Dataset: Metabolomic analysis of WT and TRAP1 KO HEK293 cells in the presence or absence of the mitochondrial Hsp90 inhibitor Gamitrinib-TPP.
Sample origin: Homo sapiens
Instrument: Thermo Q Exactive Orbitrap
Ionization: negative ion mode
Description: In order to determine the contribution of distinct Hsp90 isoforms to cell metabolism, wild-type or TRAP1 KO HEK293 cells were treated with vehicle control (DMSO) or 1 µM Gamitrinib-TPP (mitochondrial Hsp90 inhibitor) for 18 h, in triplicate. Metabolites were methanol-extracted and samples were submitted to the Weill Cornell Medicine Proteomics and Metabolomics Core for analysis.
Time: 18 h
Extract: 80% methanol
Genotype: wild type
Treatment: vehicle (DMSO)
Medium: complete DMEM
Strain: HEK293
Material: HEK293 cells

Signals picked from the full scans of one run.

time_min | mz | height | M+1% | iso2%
10.71 | 176.961 | 3.1e5 | - | -
10.71 | 434.893 | 2.7e5 | 40 | -
10.71 | 128.010 | 2.2e5 | - | -
10.71 | 440.873 | 2.2e5 | - | -
10.71 | 277.051 | 2.0e5 | - | -
10.71 | 565.000 | 1.7e5 | - | -
10.71 | 382.075 | 1.3e5 | - | -
10.71 | 137.941 | 9.4e4 | - | -
10.71 | 668.036 | 9.2e4 | - | -
10.71 | 288.120 | 5.3e4 | - | -
10.71 | 70.028 | 4.8e4 | - | -
10.71 | 135.895 | 4.4e4 | - | -
10.71 | 124.019 | 3.3e4 | - | -
10.71 | 458.883 | 3.1e4 | - | -
10.73 | 418.001 | 3.7e5 | - | -
10.73 | 199.954 | 1.9e5 | - | -
10.73 | 72.993 | 1.9e5 | - | -
10.73 | 197.940 | 1.6e5 | - | -
10.73 | 330.959 | 1.6e5 | - | -
10.73 | 128.049 | 1.4e5 | - | -
10.73 | 302.928 | 1.1e5 | - | -
10.73 | 388.918 | 9.4e4 | - | -
10.73 | 381.000 | 5.2e4 | - | -
10.75 | 174.947 | 5.0e5 | - | -
10.75 | 328.963 | 3.2e5 | - | -
10.75 | 241.005 | 2.4e5 | - | -
10.75 | 141.031 | 2.1e5 | - | -
10.75 | 146.866 | 1.6e5 | - | -
10.75 | 136.892 | 1.6e5 | - | -
10.75 | 334.912 | 1.6e5 | - | -
10.75 | 101.072 | 1.4e5 | - | -
10.75 | 142.038 | 1.4e5 | - | -
10.75 | 243.002 | 1.3e5 | - | -
10.75 | 139.015 | 1.2e5 | - | -
10.75 | 188.068 | 1.2e5 | - | -
10.75 | 347.103 | 1.0e5 | - | -
10.75 | 330.481 | 4.7e4 | - | -
10.77 | 350.017 | 3.9e5 | - | -
10.77 | 224.988 | 3.5e5 | - | -
10.77 | 199.001 | 2.5e5 | - | -
10.77 | 173.968 | 2.3e5 | - | -
10.77 | 344.075 | 2.3e5 | - | -
10.77 | 439.055 | 1.8e5 | - | -
10.77 | 71.013 | 1.3e5 | - | -
10.77 | 164.012 | 1.3e5 | - | -
10.77 | 386.921 | 1.1e5 | - | -
10.77 | 316.902 | 1.1e5 | - | -
10.77 | 166.975 | 9.5e4 | - | -
10.77 | 497.013 | 9.0e4 | - | -
10.77 | 331.072 | 8.8e4 | - | -
10.79 | 145.018 | 4.5e5 | - | -
10.79 | 259.016 | 3.7e5 | - | -
10.79 | 145.075 | 3.4e5 | - | -
10.79 | 145.045 | 2.1e5 | - | -
10.79 | 158.046 | 1.9e5 | - | -
10.79 | 218.995 | 1.5e5 | - | -
10.79 | 223.039 | 1.2e5 | - | -
10.79 | 396.064 | 1.1e5 | - | -
10.79 | 217.048 | 7.1e4 | - | -
10.79 | 346.072 | 5.2e4 | - | -
10.79 | 351.098 | 4.5e4 | - | -
10.81 | 134.895 | 4.7e5 | - | -
10.81 | 78.919 | 4.4e5 | - | -
10.81 | 145.082 | 2.9e5 | - | -
10.81 | 352.014 | 2.0e5 | - | -
10.81 | 237.124 | 1.8e5 | - | -
10.81 | 261.013 | 1.3e5 | - | -
10.81 | 235.931 | 1.3e5 | - | -
10.81 | 365.991 | 1.2e5 | - | -
10.81 | 217.108 | 7.9e4 | - | -
10.81 | 184.062 | 7.7e4 | - | -
10.81 | 229.083 | 7.7e4 | - | -
10.81 | 297.883 | 7.6e4 | - | -
10.81 | 126.039 | 7.5e4 | - | -
10.81 | 391.886 | 4.3e4 | - | -
10.83 | 226.986 | 3.6e5 | - | -
10.83 | 108.902 | 2.8e5 | - | -
10.83 | 292.104 | 2.7e5 | - | -
10.83 | 313.113 | 2.6e5 | - | -
10.83 | 371.071 | 2.1e5 | - | -
10.83 | 144.870 | 1.6e5 | - | -
10.83 | 407.976 | 1.4e5 | - | -
10.83 | 409.973 | 1.3e5 | - | -
10.83 | 431.027 | 1.2e5 | - | -
10.83 | 143.047 | 1.1e5 | - | -
10.83 | 330.078 | 1.0e5 | - | -
10.83 | 336.909 | 8.8e4 | - | -
10.83 | 84.045 | 7.8e4 | - | -
10.83 | 220.991 | 7.3e4 | - | -
10.85 | 328.081 | 3.1e5 | - | -
10.85 | 238.985 | 2.3e5 | - | -
10.85 | 429.030 | 2.0e5 | - | -
10.85 | 246.057 | 1.1e5 | - | -
10.85 | 278.950 | 1.0e5 | - | -
10.85 | 136.878 | 9.5e4 | - | -
10.85 | 209.938 | 6.9e4 | - | -
10.85 | 349.077 | 6.6e4 | - | -
10.85 | 254.962 | 6.2e4 | - | -
10.85 | 140.994 | 5.5e4 | - | -
10.87 | 145.036 | 1.4e5 | - | -
